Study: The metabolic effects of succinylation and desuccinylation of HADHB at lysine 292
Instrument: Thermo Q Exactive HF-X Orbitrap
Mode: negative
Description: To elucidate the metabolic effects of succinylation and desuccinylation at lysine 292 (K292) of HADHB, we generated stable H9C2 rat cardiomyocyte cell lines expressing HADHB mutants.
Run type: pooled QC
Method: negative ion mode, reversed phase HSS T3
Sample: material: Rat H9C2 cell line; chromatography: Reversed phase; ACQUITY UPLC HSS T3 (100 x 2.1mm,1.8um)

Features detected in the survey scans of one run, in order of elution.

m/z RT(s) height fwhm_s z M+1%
185.0826 487 1.3e6 13 - -
174.0775 487 1.3e6 23 - -
200.0928 487 1.3e6 5 - -
161.0455 487 1.3e6 13 - -
199.0724 487 1.2e6 5 - -
160.0619 487 1.2e6 20 - -
146.0713 487 1.2e6 8 - -
142.0403 487 1.1e6 8 - -
293.2477 487 1.1e6 8 - -
136.0504 487 1.1e6 5 - -
170.0467 487 1.0e6 7 - -
147.0302 487 9.4e5 4 - -
134.0590 487 8.5e5 16 - -
171.1376 487 8.4e5 8 - -
132.0188 487 8.3e5 11 - -
200.0574 487 7.6e5 16 - -
96.0081 487 7.6e5 8 - -
150.0299 487 6.3e5 7 - -
82.0399 487 6.2e5 10 - -
134.0713 487 6.2e5 8 - -
249.0892 487 6.0e5 6 - -
137.0345 487 5.6e5 8 - -
158.0351 487 4.8e5 10 - -
90.0085 488 6.3e6 3 - -
128.0345 488 5.6e6 3 - -
89.0234 488 4.4e6 18 - -
135.0298 488 2.5e6 4 - -
283.2647 488 2.4e6 8 1 29
108.0193 488 2.3e6 4 - -
112.0506 488 1.6e6 5 - -
211.0728 488 1.4e6 7 - -
89.0135 488 1.4e6 5 - -
120.0191 488 1.4e6 6 - -
179.0557 488 1.4e6 5 - -
94.0036 488 1.3e6 8 - -
134.0464 488 1.2e6 8 - -
171.1017 488 1.2e6 2 - -
149.0460 488 1.1e6 15 - -
229.2138 488 1.1e6 3 - -
776.5616 488 1.0e6 7 - -
129.0547 488 1.0e6 11 - -
413.2838 488 9.2e5 5 - -
187.0618 488 8.7e5 8 - -
188.0571 488 7.5e5 5 - -
99.0189 488 7.4e5 12 - -
105.0183 488 7.3e5 17 - -
202.0728 488 7.3e5 14 - -
110.0346 488 6.5e5 11 - -
164.0454 488 6.0e5 19 - -
191.0565 488 5.5e5 10 - -
224.0933 488 5.2e5 8 - -
162.0661 488 5.1e5 4 - -
174.0405 488 4.6e5 8 - -
87.0078 489 1.7e6 18 - -
572.4765 489 1.0e6 8 - -
420.2240 489 9.8e5 19 - -
353.3055 489 5.7e5 6 - -
379.1981 489 4.8e5 8 - -
339.3254 490 5.6e5 17 - -
251.1046 490 5.0e5 8 - -
544.4498 490 1.8e6 8 1 35
283.2263 490 5.6e5 7 - -
367.3211 490 4.7e5 5 - -
269.2657 490 4.6e5 4 - -
766.5322 491 1.2e6 19 - -
291.2100 491 1.1e6 5 - -
400.2505 491 9.4e5 3 - -
369.3016 491 7.0e5 10 - -
316.2577 491 5.6e5 10 - -
144.9906 491 5.4e5 19 - -
409.2758 491 5.2e5 14 - -
158.9305 491 4.9e5 8 - -
764.7123 491 4.9e5 5 - -
347.2251 491 4.4e5 13 - -
99.0077 491 4.4e5 11 - -
156.0556 492 1.2e6 5 - -
159.0301 492 1.0e6 15 - -
301.2377 492 8.9e5 11 - -
177.0773 492 7.9e5 5 - -
201.0886 492 6.4e5 11 - -
158.0714 492 5.8e5 12 - -
131.0434 492 5.7e5 10 - -
172.0701 492 5.6e5 6 - -
355.1581 492 5.6e5 5 - -
119.0339 493 5.2e6 4 - -
356.2637 493 4.8e6 5 1 23
585.4567 493 6.9e5 21 - -
525.4912 493 6.2e5 5 - -
454.2744 493 5.1e5 11 - -
84.0082 493 3.2e6 4 - -
279.2693 493 6.4e5 4 - -
614.5408 494 1.3e6 3 - -
421.3686 495 1.2e6 6 - -
627.5575 496 3.5e6 5 1 40
639.5577 496 3.4e6 5 1 48
464.3132 496 2.2e6 15 - -
724.5204 496 2.2e6 4 1 37
339.2885 496 2.0e6 5 - -
776.5538 496 1.8e6 4 - -
790.5373 496 1.5e6 15 - -
764.5172 496 9.1e5 19 - -
743.5438 496 7.9e5 14 1 62
717.5267 496 6.4e5 16 - -
674.5087 496 6.2e5 14 - -
727.5439 496 5.9e5 15 - -
307.2997 496 3.3e6 5 1 25
737.5360 496 5.7e5 15 - -
510.2913 497 5.6e5 20 - -
734.5138 497 4.4e5 31 - -
776.5632 498 1.9e6 6 1 54
372.2756 498 1.5e6 10 1 25
480.3101 498 7.3e5 15 1 29
325.2735 498 6.0e5 6 - -
672.4995 498 5.3e5 13 1 60
771.5221 499 1.8e6 6 - -
788.5236 499 5.3e5 15 1 59
740.5217 499 5.1e5 14 - -
296.2591 499 1.7e6 4 1 17
333.2803 499 1.3e6 4 1 26
730.2356 499 4.4e5 4 - -
427.2984 500 5.5e6 6 1 27
703.2172 500 2.5e6 4 1 33
776.5531 500 1.7e6 11 1 61
353.3042 500 8.0e5 5 - -
727.2692 500 5.5e5 4 - -
338.2510 502 2.1e6 5 1 20
771.5127 502 1.7e6 17 - -
425.2013 502 1.4e6 4 1 35
147.0838 502 7.3e5 5 - -
600.5157 502 7.1e5 15 1 43
770.4989 503 4.5e5 16 - -
87.0024 504 7.0e5 3 - -
791.5478 504 5.7e5 16 - -
91.0204 505 8.3e5 5 - -
760.5265 506 6.2e5 26 1 46
365.3051 506 6.1e5 5 - -
396.3126 507 4.7e5 10 - -
131.0351 508 5.8e6 3 1 7
130.0401 508 2.9e6 4 - -
133.0508 508 2.5e6 4 - -
157.0511 508 2.5e6 2 - -
92.0242 508 2.2e6 3 - -
172.0619 508 2.0e6 4 - -
167.0369 508 1.7e6 5 - -
118.0397 508 1.6e6 3 - -
120.0559 508 1.6e6 2 - -
134.0349 508 1.5e6 3 - -
124.0506 508 1.4e6 3 - -
132.0555 508 1.4e6 5 - -
237.0910 508 1.2e6 3 - -
121.0506 508 1.2e6 4 - -
91.0293 508 1.1e6 5 - -
109.0396 508 1.1e6 3 - -
159.0659 508 1.0e6 5 - -
107.0242 508 9.9e5 3 - -
93.0081 508 9.7e5 3 - -
122.0351 508 9.7e5 4 - -
205.0727 508 9.3e5 3 - -
135.0299 508 9.2e5 4 - -
116.0241 508 9.2e5 4 - -
108.0193 508 8.7e5 5 - -
158.0458 508 8.5e5 3 - -
184.0622 508 7.8e5 6 - -
225.0883 508 7.6e5 5 - -
171.1015 508 7.1e5 5 - -
161.0451 508 5.6e5 5 - -
94.0036 508 5.4e5 4 - -
148.0509 508 5.3e5 5 - -
155.0349 508 5.2e5 5 - -
111.0188 508 5.2e5 5 - -
149.0460 508 5.0e5 5 - -
175.0613 508 4.8e5 5 - -
179.0557 508 4.8e5 5 - -
136.0506 508 4.5e5 6 - -
314.0776 509 6.3e6 5 - -
297.0470 509 4.5e6 5 1 29
315.0741 509 4.0e6 5 1 19
149.0086 509 3.5e6 5 - -
93.0001 509 3.0e6 4 - -
166.0392 509 1.9e6 5 - -
645.1318 509 1.5e6 5 1 54
186.0772 509 1.5e6 4 - -
147.0666 509 1.4e6 4 - -
171.0666 509 1.2e6 3 - -
225.0617 509 8.9e5 5 - -
198.0784 509 7.2e5 5 - -
143.0349 509 4.9e5 5 - -
161.0826 509 4.7e5 4 - -
570.4673 510 5.5e6 8 1 33
534.4889 510 7.2e5 9 1 36
350.3046 510 6.8e5 6 - -
597.4858 510 6.5e5 9 - -
373.0436 510 2.2e6 17 1 32
594.5106 510 1.1e6 8 1 43
379.3213 510 6.5e5 9 1 39
321.2798 510 5.0e5 7 - -
324.2621 510 4.6e5 3 - -
351.2885 511 1.6e6 5 1 29
307.2996 511 9.0e5 5 - -
427.2984 512 4.4e6 13 1 31
627.5575 513 1.7e6 4 - -
341.2701 513 1.1e6 8 1 20
382.2970 513 6.6e5 7 - -
145.0505 514 4.8e6 3 - -
87.0078 514 2.1e6 15 - -
130.0400 514 1.8e6 3 - -
133.0507 514 1.8e6 3 - -
157.0509 514 1.6e6 3 - -
92.0242 514 1.4e6 3 - -
172.0618 514 1.3e6 3 - -
147.0666 514 1.2e6 3 - -
134.0348 514 1.2e6 3 - -
205.0727 514 1.1e6 3 - -
118.0397 514 1.1e6 3 - -
109.0395 514 1.1e6 3 - -
124.0506 514 1.0e6 3 - -
159.0660 514 9.0e5 3 - -
121.0506 514 8.5e5 3 - -
122.0353 514 7.4e5 3 - -
93.0082 514 6.3e5 3 - -
96.0080 514 4.4e5 5 - -
141.0158 515 9.3e5 18 - -
89.0234 516 5.4e6 13 1 4
297.2794 516 3.1e6 5 1 19
341.3066 516 3.0e6 5 1 20
703.5480 516 9.1e5 5 - -
421.3684 516 5.8e5 5 1 23
233.1539 516 4.9e5 7 - -
425.2020 516 4.6e5 5 1 45
182.9881 516 1.8e6 21 - -
311.2939 516 1.1e6 5 1 19
250.1440 516 4.9e5 11 - -
407.2954 517 6.5e5 3 - -
137.0233 517 5.2e5 12 - -
431.0317 517 5.1e5 7 - -
147.0839 517 4.4e5 5 - -
134.8935 519 4.1e6 15 - -
384.2585 519 1.2e6 12 - -
367.3215 519 1.1e6 6 - -
423.3835 519 6.4e5 5 - -
406.2442 519 6.0e5 7 - -
431.1503 519 5.5e5 19 - -
166.0173 520 1.9e6 9 - -
337.2747 520 1.3e6 12 - -
136.8908 520 1.3e6 14 - -
679.5093 520 8.2e5 15 1 65
338.2518 520 8.1e5 5 - -
429.3020 520 8.0e5 6 - -
599.0719 520 6.2e5 20 - -
298.2461 520 5.3e5 5 - -
145.0505 520 5.7e6 3 - -
383.1895 520 1.9e6 5 1 38
776.5526 520 1.3e6 8 - -
121.0506 520 1.3e6 3 - -
157.0506 520 1.2e6 5 - -
134.0347 520 1.1e6 3 - -
118.0398 520 1.1e6 4 - -
132.0556 520 1.1e6 4 - -
446.3758 520 1.0e6 5 - -
284.5191 520 9.4e5 8 - -
120.0555 520 8.6e5 5 - -
282.0153 520 8.6e5 7 - -
325.3112 520 5.9e5 6 - -
108.0194 520 5.3e5 4 - -
868.1849 520 4.5e5 5 - -
798.5303 520 4.4e5 4 - -
283.2928 521 3.7e6 8 - -
283.3108 521 1.4e6 8 - -
495.3511 521 8.7e5 3 - -
384.2948 521 5.5e5 5 - -
327.2892 521 5.1e5 3 - -
869.1881 521 4.8e5 5 - -
356.2633 522 2.9e6 21 - -
343.2848 522 2.1e6 9 1 22
309.2441 522 6.4e5 6 - -
689.1184 522 6.0e5 6 - -
574.4521 522 5.7e5 12 - -
544.4496 522 5.2e5 5 - -
867.1831 522 4.6e5 14 - -
297.2425 523 2.0e6 9 - -
473.2809 523 3.5e6 8 1 29
444.3129 523 1.3e6 17 - -
776.5605 524 6.2e6 5 1 54
745.5009 524 6.2e6 3 - -
819.5142 524 6.1e6 3 1 47
724.5294 524 5.5e6 4 1 43
401.3265 524 5.5e6 3 - -
287.9930 524 5.3e6 3 - -
771.5111 524 5.1e6 3 - -
775.5382 524 4.9e6 4 - -
793.5030 524 4.1e6 2 - -
795.5090 524 3.8e6 3 - -
136.8615 524 3.4e6 3 - -
720.4944 524 3.3e6 5 1 61
821.5325 524 3.0e6 4 - -
726.5447 524 2.8e6 5 - -
736.5262 524 2.7e6 5 - -
84.0081 524 2.5e6 7 - -
698.5157 524 2.5e6 4 - -
240.0598 524 2.2e6 3 - -
796.5234 524 2.2e6 4 - -
299.0248 524 2.0e6 4 - -
295.2634 524 1.9e6 4 - -
379.3197 524 1.9e6 4 - -
702.5364 524 1.9e6 2 - -
225.0243 524 1.8e6 3 - -
817.5024 524 1.7e6 5 - -
674.5080 524 1.4e6 6 - -
297.2785 524 1.3e6 3 - -
241.0567 524 1.2e6 3 - -
418.2978 524 1.2e6 11 - -
672.5005 524 1.1e6 4 - -
83.1698 524 8.0e5 6 - -
187.0608 524 7.7e5 11 - -
742.5398 525 5.7e6 6 1 36
87.0077 525 5.2e6 4 - -
716.5245 525 4.1e6 6 1 34
317.9763 525 3.2e6 3 - -
500.2755 525 2.8e6 5 - -
381.0090 525 2.7e6 2 - -
318.9740 525 2.5e6 3 - -
701.5298 525 2.2e6 5 - -
441.2525 525 1.5e6 3 - -
762.5149 525 1.2e6 4 - -
172.9570 525 1.1e6 4 - -
158.9091 525 1.0e6 4 - -
410.9349 526 5.7e6 3 - -
230.9788 526 5.6e6 4 - -
269.2491 526 5.4e6 10 - -
408.9387 526 5.2e6 3 - -
522.2827 526 3.1e6 6 - -
764.5337 526 2.8e6 6 1 53
436.2836 526 2.6e6 6 - -
374.9893 526 2.3e6 2 - -
390.9644 526 2.1e6 2 - -
390.2679 526 1.9e6 4 - -
297.1517 526 1.8e6 3 - -
478.2940 526 1.7e6 7 1 36
366.9246 526 8.9e5 3 - -
188.9842 526 8.1e5 4 - -
124.0505 526 5.8e5 14 - -
145.0608 526 5.1e5 8 - -
816.5769 526 5.7e6 5 1 44
840.5782 526 4.8e6 5 - -
210.9276 526 4.3e6 29 - -
866.5935 526 2.9e6 4 - -
789.6117 526 2.8e6 7 - -
842.5951 526 2.4e6 7 1 62
243.0611 526 2.3e6 17 - -
744.5534 526 1.9e6 5 - -
212.9271 526 1.9e6 9 - -
151.0249 526 1.6e6 19 - -
737.5377 526 1.6e6 10 - -
788.5343 526 1.4e6 5 - -
279.2318 526 1.3e6 13 - -
211.9284 526 1.3e6 4 - -
207.9335 526 1.3e6 4 - -
759.5631 526 1.2e6 7 - -
830.5947 526 1.1e6 3 - -
508.3417 526 9.8e5 6 - -
257.2386 526 9.2e5 31 - -
496.2678 526 8.7e5 7 - -
850.5927 526 8.6e5 4 - -
184.0609 526 6.9e5 18 - -
271.2278 526 6.3e5 9 - -
90.9547 526 4.4e5 4 - -
792.5707 527 5.3e6 5 1 44
183.0041 527 2.5e6 25 - -
687.5467 527 2.2e6 8 1 46
389.2892 527 1.9e6 14 1 29
804.5805 527 1.7e6 6 1 56
253.2173 527 1.1e6 31 - -
824.5738 527 9.8e5 5 - -
583.3790 527 7.6e5 7 - -
714.5115 527 7.4e5 6 - -
380.3196 527 7.4e5 17 - -
163.0918 527 5.1e5 7 - -
186.8822 528 2.4e6 28 - -
240.9688 528 1.6e6 7 - -
740.5227 528 8.7e5 3 - -
230.2175 528 7.0e5 10 - -
870.6203 528 6.7e5 5 - -
267.2327 528 5.8e5 25 - -
84.6202 528 5.5e5 6 - -
164.0710 529 2.7e6 21 - -
242.9657 529 8.5e5 7 - -
192.8800 529 8.4e5 4 - -
218.9214 529 6.4e5 5 - -
485.6802 529 6.1e5 6 - -
739.5394 529 5.9e5 7 - -
196.8748 529 5.8e5 6 - -
258.9869 529 4.6e5 24 - -
121.0382 529 4.5e5 5 - -
346.0549 529 1.5e6 31 - -
194.8764 529 9.1e5 6 - -
94.9798 530 1.9e6 6 - -
799.5365 530 8.3e5 13 - -
184.8853 531 4.2e6 33 - -
188.8806 531 5.5e5 14 - -
152.9948 531 5.2e5 5 - -
